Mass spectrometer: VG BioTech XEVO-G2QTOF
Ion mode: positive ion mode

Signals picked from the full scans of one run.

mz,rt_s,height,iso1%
112.019,129,3.9e2,-
110.021,130,7.3e2,-
96.962,130,4.4e2,-
159.964,130,3.6e2,-
158.004,130,5.4e2,15
159.968,130,4.0e2,-
171.995,130,3.5e2,-
154.992,131,3.4e2,-
89.507,131,5.5e2,-
286.142,132,4.0e2,-
192.068,132,4.8e2,-
154.995,132,4.2e2,-
171.996,132,4.8e2,-
279.136,133,4.1e2,-
164.072,133,7.6e2,-
169.977,133,5.2e2,-
159.965,134,3.5e2,-
169.981,135,3.5e2,-
156.968,135,3.6e2,-
182.986,136,8.1e2,-
89.509,136,4.2e2,-
302.124,136,3.4e2,-
302.128,136,4.9e2,-
248.136,136,3.5e2,-
169.981,136,4.0e2,-
89.506,136,4.2e2,-
138.056,137,7.2e2,16
112.020,137,4.0e2,-
156.967,137,3.5e2,-
275.111,137,6.3e2,-
306.042,137,4.3e2,-
171.995,138,4.5e2,-
199.991,138,3.5e2,-
89.507,138,3.5e2,-
171.149,138,4.2e2,-
169.978,138,4.2e2,-
132.103,138,3.9e2,-
184.987,138,3.4e2,-
110.021,139,7.8e2,-
158.003,139,4.5e2,-
122.090,139,5.1e2,-
148.077,139,4.2e2,-
169.976,139,3.6e2,-
150.065,139,7.0e2,-
266.011,140,4.0e2,-
169.979,140,3.8e2,-
241.117,141,5.2e2,-
195.122,141,4.0e2,-
369.126,142,4.4e2,-
302.124,142,3.3e2,-
124.042,143,3.6e2,-
168.089,143,3.4e2,-
116.071,143,7.8e2,-
196.061,143,4.7e2,-
159.966,143,3.4e2,-
384.114,144,4.8e2,41
171.150,144,3.9e2,-
107.051,144,3.8e2,-
89.507,144,4.3e2,-
169.980,144,4.6e2,-
200.096,144,3.7e2,-
140.072,144,3.6e2,-
158.082,145,8.0e2,-
162.056,145,7.7e2,-
184.989,145,3.6e2,-
241.058,146,4.2e2,-
227.103,146,4.6e2,-
349.023,147,3.8e2,-
109.029,147,3.6e2,-
348.010,147,3.5e2,-
317.083,147,7.4e2,-
389.045,147,3.6e2,-
171.150,147,4.2e2,-
225.078,147,4.7e2,-
312.129,147,5.1e2,-
112.018,148,5.3e2,-
167.093,148,4.5e2,-
317.089,148,5.1e2,-
89.505,148,4.2e2,-
342.214,149,6.0e2,-
223.056,149,5.6e2,-
96.963,149,6.0e2,-
158.082,149,4.0e2,-
112.020,149,3.7e2,-
146.062,150,3.6e2,15
158.007,151,5.3e2,-
159.966,151,4.1e2,-
171.996,151,4.1e2,-
169.978,151,5.5e2,-
206.045,151,5.5e2,-
342.212,151,3.4e2,-
158.005,151,5.5e2,-
89.507,152,4.4e2,-
156.968,152,4.1e2,-
112.077,153,3.8e2,-
184.987,153,3.8e2,-
171.994,153,6.1e2,-
96.964,153,3.4e2,-
89.509,153,4.1e2,-
199.990,153,4.5e2,-
171.150,154,3.7e2,-
355.116,154,5.8e2,-
171.994,154,4.2e2,-
154.992,154,4.2e2,-
171.996,154,4.1e2,-
158.004,155,7.0e2,-
156.965,155,3.5e2,-
113.965,155,7.6e2,-
89.507,155,5.3e2,-
169.977,156,5.0e2,-
130.066,156,6.5e2,18
199.989,156,3.5e2,-
159.964,156,3.9e2,-
171.149,156,3.7e2,-
156.966,156,3.5e2,-
171.996,158,3.8e2,-
154.990,158,5.1e2,-
199.991,158,3.8e2,-
220.087,159,3.6e2,-
156.969,159,3.5e2,-
159.963,159,4.5e2,-
171.992,160,4.1e2,-
89.505,160,3.9e2,-
238.092,161,4.1e2,-
182.986,161,7.8e2,-
120.083,161,3.7e2,-
96.964,161,3.4e2,-
112.019,161,5.2e2,-
96.961,162,4.8e2,-
171.994,162,5.2e2,-
159.964,162,3.8e2,-
156.966,162,3.5e2,-
239.151,162,6.8e2,-
89.508,162,4.3e2,-
284.994,163,4.8e2,-
213.038,163,4.7e2,-
156.968,163,3.3e2,-
199.989,163,4.3e2,-
171.151,164,4.1e2,-
112.019,165,4.3e2,-
154.992,165,4.6e2,-
96.962,165,4.1e2,-
156.968,166,4.7e2,-
184.987,166,3.9e2,-
239.146,166,3.5e2,-
159.964,166,3.4e2,-
112.020,167,5.0e2,-
113.965,168,6.5e2,-
333.148,168,3.4e2,-
118.066,168,4.1e2,-
666.195,169,3.5e2,-
258.012,169,5.3e2,-
209.094,169,4.8e2,-
221.095,169,4.0e2,-
170.062,169,5.9e2,-
277.167,169,5.9e2,-
203.083,169,5.0e2,-
307.170,169,6.8e2,-
221.092,169,6.6e2,-
192.067,169,7.4e2,-
207.104,169,6.6e2,-
220.086,169,3.3e2,-
162.057,170,4.7e2,-
191.082,170,3.5e2,-
175.090,170,4.4e2,-
158.006,170,4.8e2,-
529.243,170,6.2e2,-
159.966,170,4.8e2,-
334.034,170,4.6e2,-
171.994,171,6.8e2,-
182.989,171,6.4e2,-
171.149,171,3.5e2,-
96.963,172,4.1e2,-
159.966,172,3.4e2,-
192.062,173,3.6e2,-
137.025,173,7.5e2,-
206.105,173,4.7e2,-
339.989,174,5.0e2,-
89.507,174,5.6e2,-
209.092,174,4.2e2,-
206.100,174,5.8e2,-
279.136,174,4.2e2,-
158.004,174,5.0e2,-
192.067,174,3.6e2,-
395.019,175,3.3e2,-
169.978,175,6.4e2,-
171.997,175,4.9e2,-
132.049,175,4.7e2,-
116.073,176,6.6e2,-
162.041,176,5.4e2,-
342.104,176,4.2e2,-
395.013,176,6.0e2,-
395.019,176,4.9e2,-
159.964,176,4.6e2,-
196.046,176,3.5e2,-
199.988,176,4.6e2,-
154.992,176,4.1e2,-
189.077,177,4.3e2,-
113.964,177,6.3e2,-
169.979,177,5.4e2,-
189.073,177,4.2e2,-
89.506,177,4.6e2,-
169.977,178,5.5e2,-
283.177,178,7.9e2,12
154.992,179,3.7e2,-
199.985,179,3.6e2,-
116.072,179,7.5e2,-
159.964,179,4.5e2,-
156.967,180,3.8e2,-
171.994,180,4.3e2,-
96.962,181,4.0e2,-
341.139,181,3.5e2,-
89.508,181,5.1e2,-
207.066,182,7.7e2,-
159.965,182,3.7e2,-
98.512,182,3.4e2,-
279.136,182,4.0e2,-
199.989,183,5.7e2,-
263.139,183,4.7e2,-
154.992,183,4.0e2,-
98.515,183,3.4e2,-
249.084,183,4.4e2,-
89.509,183,3.8e2,-
184.986,184,3.3e2,-
130.161,184,3.7e2,-
184.116,185,5.9e2,-
96.963,185,3.7e2,-
204.127,185,3.4e2,-
467.072,185,6.6e2,-
254.106,186,6.3e2,-
154.993,186,4.5e2,-
548.040,186,3.5e2,-
203.131,186,4.6e2,-
234.100,186,6.7e2,-
158.006,186,4.4e2,-
171.998,186,3.5e2,-
253.115,187,5.0e2,-
89.508,187,4.1e2,-
130.160,187,4.2e2,-
171.150,187,3.6e2,-
96.961,188,5.4e2,-
113.965,188,5.3e2,-
89.509,188,4.1e2,-
189.049,189,7.0e2,-
174.039,189,3.3e2,-
287.141,189,7.5e2,-
504.992,189,3.5e2,-
146.061,189,4.9e2,-
391.094,189,4.2e2,-
211.517,189,4.2e2,-
367.096,189,3.8e2,-
332.133,189,4.2e2,-
239.052,190,3.9e2,-
351.102,190,3.9e2,-
190.059,190,3.5e2,-
112.018,190,3.9e2,-
287.136,190,4.8e2,-
498.172,190,3.5e2,-
370.111,190,5.9e2,-
368.101,190,3.4e2,-
327.203,191,6.1e2,-
89.507,191,4.9e2,-
182.990,192,4.4e2,-
188.070,192,3.4e2,-
156.967,193,4.4e2,-
96.962,193,3.9e2,-
147.043,193,3.9e2,-
422.140,194,4.2e2,24
199.991,195,4.3e2,-
434.122,195,6.0e2,-
154.991,195,4.0e2,-
440.153,195,3.5e2,-
159.966,195,3.3e2,-
171.994,195,6.2e2,-
743.235,195,5.5e2,-
184.987,195,3.4e2,-
156.968,196,3.9e2,-
207.068,196,5.7e2,-
743.216,196,3.4e2,-
89.506,196,5.3e2,-
171.991,196,5.2e2,-
229.153,197,5.2e2,-
434.122,197,4.0e2,-
113.965,197,6.2e2,-
188.072,197,3.5e2,-
159.966,197,3.5e2,-
96.962,198,4.7e2,-
116.072,198,7.5e2,-
112.019,198,6.9e2,-
199.989,198,4.9e2,-
169.978,198,5.5e2,-
156.968,199,4.4e2,-
171.994,199,4.9e2,-
154.992,200,4.1e2,-
171.994,200,5.1e2,-
188.071,200,3.5e2,-
169.983,200,3.9e2,-
199.991,201,4.4e2,-
303.135,201,3.8e2,-
245.163,201,3.7e2,-
147.045,201,4.6e2,-
177.057,201,4.1e2,-
795.242,202,3.7e2,-
441.050,202,4.5e2,-
795.224,202,3.4e2,-
425.084,202,3.4e2,-
425.090,202,4.4e2,-
156.967,202,3.5e2,-
432.186,202,5.7e2,-
386.122,202,8.0e2,-
409.114,202,7.1e2,-
388.255,202,3.4e2,-
371.231,202,5.0e2,-
169.981,202,3.7e2,-
416.286,202,3.4e2,-
177.055,202,4.5e2,-
387.129,202,3.4e2,-
441.044,203,4.5e2,-
169.975,203,5.1e2,-
116.072,203,6.5e2,-
199.989,203,3.9e2,-
128.947,203,4.0e2,-
523.085,204,3.4e2,-
294.096,204,3.9e2,-
169.979,204,6.3e2,-
96.962,204,3.7e2,-
89.510,204,3.3e2,-
130.066,205,6.3e2,18
456.153,205,5.3e2,-
175.149,205,4.4e2,-
244.101,205,3.4e2,-
371.208,205,3.6e2,-
123.118,205,3.6e2,-
427.119,205,7.9e2,-
193.125,205,3.5e2,-
225.150,205,5.6e2,-
469.161,205,4.9e2,-
179.070,205,3.8e2,-
224.072,206,4.1e2,-
432.262,206,4.0e2,-
89.509,206,3.9e2,-
159.965,206,4.2e2,-
179.073,206,3.9e2,-
199.989,206,3.6e2,-
427.124,206,5.3e2,-
189.129,206,5.6e2,-
193.127,206,5.1e2,-
227.153,207,4.0e2,-
355.119,207,4.0e2,-
169.979,207,7.8e2,-
341.141,207,4.4e2,19
154.994,207,3.7e2,-
208.070,207,4.7e2,-
440.040,207,3.7e2,41
175.038,208,3.8e2,-
207.135,208,4.4e2,-
341.138,208,5.0e2,-
224.070,208,4.7e2,-
184.989,208,3.6e2,-
409.112,209,4.4e2,-
175.040,209,3.6e2,-
207.140,209,3.6e2,-
113.963,209,6.1e2,-
111.986,209,3.4e2,-
432.188,209,5.9e2,-
184.985,209,3.4e2,-
169.975,209,4.1e2,-
113.965,210,6.4e2,-
199.990,210,4.4e2,-
355.117,210,4.2e2,25
171.149,210,4.1e2,-
89.507,210,5.3e2,-
177.056,210,3.6e2,-
169.979,211,4.7e2,19
355.123,211,3.9e2,-
98.513,211,3.8e2,-
159.964,211,3.6e2,-
156.965,211,3.5e2,-
89.505,211,6.4e2,-
154.991,211,5.6e2,-
199.989,212,3.9e2,-
116.072,212,7.5e2,-
409.187,212,3.7e2,-
149.097,212,6.5e2,-
440.115,212,5.1e2,-
89.509,212,5.4e2,-
225.149,213,6.5e2,-
163.113,213,5.9e2,-
1343.344,213,4.6e2,74
135.118,213,4.3e2,-
161.133,213,4.4e2,-
387.202,213,3.5e2,-
169.978,213,6.8e2,-
409.187,213,4.7e2,-
409.180,213,5.8e2,-
161.135,213,4.2e2,-
432.266,213,7.3e2,-
158.004,214,6.2e2,-
189.133,214,3.5e2,-
89.509,214,5.2e2,-
